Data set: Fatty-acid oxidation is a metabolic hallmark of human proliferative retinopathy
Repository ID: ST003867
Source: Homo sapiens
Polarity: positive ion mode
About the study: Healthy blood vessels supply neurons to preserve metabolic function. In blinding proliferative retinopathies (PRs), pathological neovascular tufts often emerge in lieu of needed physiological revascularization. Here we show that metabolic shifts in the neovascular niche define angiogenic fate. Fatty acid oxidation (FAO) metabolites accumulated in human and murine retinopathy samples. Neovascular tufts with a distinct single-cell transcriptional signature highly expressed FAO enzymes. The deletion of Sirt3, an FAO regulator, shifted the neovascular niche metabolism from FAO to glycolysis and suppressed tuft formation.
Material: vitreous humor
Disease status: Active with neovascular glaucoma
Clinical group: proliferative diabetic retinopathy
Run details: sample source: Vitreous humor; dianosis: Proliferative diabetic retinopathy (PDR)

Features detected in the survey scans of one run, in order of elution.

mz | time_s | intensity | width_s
275.889 | 361 | 1.2e5 | 7
184.985 | 361 | 1.1e6 | 2
278.248 | 361 | 1.0e6 | 3
216.085 | 361 | 8.6e5 | 39
139.988 | 361 | 6.0e5 | 3
186.981 | 361 | 4.4e5 | 6
181.988 | 361 | 3.5e5 | 2
219.174 | 361 | 3.2e5 | 4
140.962 | 361 | 3.1e5 | 3
143.959 | 361 | 3.1e5 | 4
287.889 | 361 | 3.1e5 | 3
299.889 | 361 | 2.9e5 | 6
140.996 | 361 | 2.8e5 | 6
303.884 | 361 | 2.3e5 | 7
89.507 | 361 | 2.1e5 | 3
236.939 | 361 | 1.3e5 | 13
142.991 | 361 | 1.3e5 | 15
145.954 | 361 | 1.3e5 | 2
171.993 | 361 | 1.1e5 | 12
354.932 | 361 | 1.1e5 | 6
208.944 | 361 | 9.8e4 | 9
171.149 | 362 | 1.7e6 | 6
83.060 | 362 | 1.2e6 | 6
339.207 | 362 | 6.8e5 | 4
174.953 | 362 | 5.8e5 | 3
111.020 | 362 | 3.5e5 | 3
122.096 | 362 | 2.4e5 | 64
328.915 | 362 | 2.1e5 | 3
110.522 | 362 | 1.8e5 | 6
318.887 | 362 | 1.6e5 | 3
99.014 | 362 | 1.3e5 | 3
97.514 | 362 | 1.2e5 | 3
305.899 | 362 | 1.1e5 | 3
382.927 | 362 | 9.2e4 | 11
217.154 | 363 | 7.1e5 | 4
342.264 | 363 | 2.6e5 | 4
244.227 | 363 | 1.3e5 | 4
263.074 | 364 | 5.9e5 | 6
200.201 | 364 | 1.7e5 | 5
579.426 | 364 | 1.6e5 | 13
124.087 | 364 | 1.4e6 | 7
169.986 | 364 | 4.6e5 | 7
188.152 | 364 | 4.0e5 | 3
294.243 | 364 | 1.8e5 | 3
128.131 | 364 | 1.1e5 | 3
103.956 | 365 | 3.5e5 | 8
89.507 | 365 | 1.3e5 | 4
220.968 | 365 | 1.0e6 | 7
112.050 | 365 | 5.6e5 | 4
289.227 | 365 | 2.0e5 | 3
167.048 | 365 | 1.4e5 | 5
148.004 | 366 | 5.9e5 | 4
258.108 | 366 | 4.6e5 | 3
304.956 | 366 | 2.9e5 | 5
251.037 | 366 | 2.5e5 | 3
326.938 | 366 | 2.1e5 | 5
451.952 | 366 | 1.9e5 | 4
345.982 | 366 | 1.5e5 | 4
127.021 | 366 | 1.3e5 | 4
295.151 | 366 | 1.3e5 | 4
398.033 | 366 | 1.2e5 | 2
173.081 | 366 | 1.0e5 | 6
87.055 | 366 | 6.2e5 | 31
108.011 | 366 | 4.7e5 | 4
429.970 | 366 | 2.9e5 | 4
280.090 | 366 | 2.7e5 | 3
327.206 | 366 | 2.2e5 | 4
316.284 | 366 | 1.3e5 | 3
261.971 | 366 | 1.0e5 | 6
365.105 | 367 | 1.0e6 | 5
182.190 | 367 | 7.3e5 | 4
171.149 | 367 | 1.7e6 | 5
184.985 | 367 | 1.2e6 | 3
181.988 | 367 | 4.4e5 | 2
287.889 | 367 | 4.0e5 | 3
111.020 | 367 | 3.4e5 | 3
261.994 | 367 | 2.9e5 | 6
143.959 | 367 | 2.8e5 | 3
109.022 | 367 | 2.1e5 | 3
112.018 | 367 | 1.4e5 | 4
328.892 | 367 | 1.3e5 | 8
239.129 | 367 | 1.1e5 | 3
226.012 | 367 | 1.1e5 | 6
327.337 | 367 | 1.0e5 | 3
174.957 | 367 | 9.5e4 | 9
83.060 | 368 | 1.2e6 | 9
97.969 | 368 | 5.1e5 | 3
615.455 | 368 | 2.7e5 | 4
213.983 | 368 | 2.0e5 | 9
141.000 | 368 | 1.0e6 | 4
157.170 | 368 | 1.7e5 | 5
133.927 | 368 | 1.5e5 | 6
467.137 | 368 | 9.9e4 | 6
229.266 | 368 | 9.4e4 | 4
101.071 | 369 | 6.4e5 | 6
103.956 | 369 | 6.9e5 | 5
328.915 | 369 | 2.3e5 | 4
300.290 | 369 | 1.7e5 | 4
141.983 | 369 | 1.6e5 | 9
215.139 | 369 | 1.5e5 | 5
184.169 | 369 | 1.1e5 | 4
138.995 | 370 | 1.8e6 | 25
172.956 | 370 | 1.4e6 | 5
97.969 | 370 | 5.9e5 | 4
186.981 | 370 | 4.3e5 | 6
143.959 | 370 | 2.8e5 | 4
140.962 | 370 | 2.5e5 | 5
421.947 | 370 | 1.3e5 | 7
145.954 | 370 | 1.3e5 | 3
155.107 | 370 | 9.3e4 | 28
230.211 | 370 | 8.9e4 | 5
244.079 | 370 | 4.5e5 | 6
208.987 | 370 | 1.3e5 | 3
121.966 | 371 | 5.7e5 | 4
86.060 | 371 | 4.6e5 | 2
131.930 | 371 | 4.4e5 | 8
174.953 | 371 | 4.3e5 | 8
275.009 | 371 | 2.3e5 | 6
299.889 | 371 | 2.1e5 | 5
364.121 | 371 | 1.2e5 | 10
354.932 | 371 | 1.1e5 | 4
124.087 | 372 | 1.7e6 | 8
144.979 | 372 | 1.5e5 | 4
299.306 | 372 | 1.5e5 | 4
162.076 | 372 | 1.4e5 | 3
244.227 | 372 | 1.7e5 | 4
189.123 | 372 | 1.2e5 | 5
141.000 | 373 | 9.3e5 | 2
86.060 | 373 | 6.0e5 | 2
150.058 | 373 | 4.9e5 | 4
127.073 | 373 | 4.1e5 | 4
601.439 | 373 | 1.8e5 | 7
214.084 | 373 | 1.2e5 | 15
235.913 | 373 | 1.1e5 | 5
121.966 | 374 | 1.2e6 | 5
114.091 | 374 | 7.8e5 | 28
123.964 | 374 | 5.9e5 | 5
131.962 | 374 | 1.6e5 | 6
158.190 | 374 | 1.2e5 | 4
133.960 | 374 | 9.2e4 | 6
147.977 | 374 | 9.1e4 | 5
124.087 | 374 | 1.7e6 | 5
494.812 | 374 | 3.8e5 | 2
303.884 | 374 | 2.3e5 | 4
140.962 | 374 | 2.1e5 | 3
471.796 | 374 | 1.8e5 | 5
145.979 | 374 | 1.8e5 | 7
453.785 | 374 | 1.7e5 | 4
275.889 | 374 | 1.1e5 | 8
216.196 | 374 | 9.7e4 | 4
327.207 | 375 | 1.8e5 | 3
295.151 | 375 | 1.7e5 | 4
245.074 | 375 | 1.5e5 | 5
187.999 | 375 | 1.5e5 | 18
233.915 | 375 | 1.2e5 | 5
267.170 | 375 | 1.9e5 | 4
262.091 | 375 | 1.3e5 | 7
217.107 | 376 | 6.4e5 | 12
432.280 | 376 | 5.3e5 | 5
637.468 | 376 | 2.0e5 | 4
214.095 | 376 | 1.1e5 | 12
134.032 | 376 | 2.2e5 | 4
272.258 | 376 | 2.1e5 | 4
143.959 | 377 | 1.6e5 | 4
149.023 | 377 | 5.7e5 | 27
112.050 | 377 | 4.2e5 | 3
146.060 | 377 | 1.1e5 | 4
144.175 | 377 | 9.1e4 | 4
271.274 | 378 | 4.1e5 | 4
341.352 | 378 | 2.2e5 | 3
118.065 | 378 | 8.2e5 | 6
141.000 | 379 | 9.5e5 | 21
171.149 | 379 | 1.7e6 | 17
623.452 | 379 | 1.5e5 | 9
205.079 | 379 | 1.4e5 | 24
214.095 | 379 | 1.2e5 | 7
354.932 | 380 | 1.5e5 | 2
460.269 | 380 | 1.1e5 | 7
318.886 | 380 | 9.7e4 | 7
142.097 | 381 | 2.9e5 | 93
154.072 | 381 | 1.9e5 | 5
101.071 | 382 | 9.7e5 | 13
157.134 | 382 | 1.1e5 | 26
184.985 | 382 | 1.3e6 | 3
186.981 | 382 | 4.4e5 | 3
143.959 | 382 | 4.0e5 | 3
111.020 | 382 | 2.4e5 | 4
166.123 | 382 | 1.4e5 | 3
145.954 | 382 | 1.4e5 | 5
174.957 | 382 | 1.1e5 | 7
139.988 | 383 | 7.8e5 | 3
494.812 | 383 | 7.5e5 | 2
181.988 | 383 | 4.6e5 | 3
303.884 | 383 | 4.6e5 | 3
140.996 | 383 | 4.3e5 | 3
299.889 | 383 | 3.9e5 | 3
471.796 | 383 | 3.8e5 | 4
287.889 | 383 | 3.4e5 | 8
140.962 | 383 | 3.1e5 | 5
275.889 | 383 | 2.7e5 | 3
